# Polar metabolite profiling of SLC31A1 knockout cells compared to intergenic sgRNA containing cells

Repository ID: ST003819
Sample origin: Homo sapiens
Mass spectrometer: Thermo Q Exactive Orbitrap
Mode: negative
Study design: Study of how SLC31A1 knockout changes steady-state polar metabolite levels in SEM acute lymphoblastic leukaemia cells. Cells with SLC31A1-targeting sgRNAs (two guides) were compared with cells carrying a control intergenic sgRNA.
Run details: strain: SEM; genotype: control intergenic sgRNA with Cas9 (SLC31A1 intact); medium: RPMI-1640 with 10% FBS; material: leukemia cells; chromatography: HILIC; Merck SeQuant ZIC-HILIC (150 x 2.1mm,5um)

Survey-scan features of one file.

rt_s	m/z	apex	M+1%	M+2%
521	446.990	3.6e5	-	-
521	406.067	3.0e5	-	-
521	170.009	2.9e5	-	-
521	187.025	2.7e5	-	-
521	157.051	2.7e5	-	-
521	154.994	2.4e5	-	-
521	412.073	2.4e5	-	-
521	204.051	2.3e5	-	-
521	228.051	2.2e5	-	-
521	200.056	2.2e5	-	-
521	474.985	2.1e5	-	-
521	300.073	1.9e5	-	-
521	521.095	1.9e5	-	-
521	92.928	1.8e5	-	-
522	117.019	2.3e6	-	-
522	184.025	2.2e6	-	-
522	245.030	1.7e6	-	-
522	219.051	1.4e6	-	-
522	435.059	6.2e5	-	-
522	210.041	4.7e5	-	-
522	162.839	4.4e5	-	-
522	281.030	4.3e5	-	-
522	392.051	3.2e5	-	-
522	290.052	3.0e5	-	-
522	399.078	3.0e5	-	-
522	175.025	2.7e5	-	-
522	84.009	2.6e5	-	-
522	303.072	2.4e5	-	-
522	160.030	1.9e5	-	-
522	301.034	1.6e5	-	-
523	236.077	8.9e5	-	-
523	493.064	7.5e5	-	-
523	304.036	6.7e5	-	-
523	485.078	6.0e5	-	-
523	483.062	5.5e5	-	-
523	191.011	4.8e5	-	-
523	345.046	4.2e5	-	-
523	420.059	4.1e5	-	-
523	425.003	3.5e5	-	-
523	406.993	3.0e5	-	-
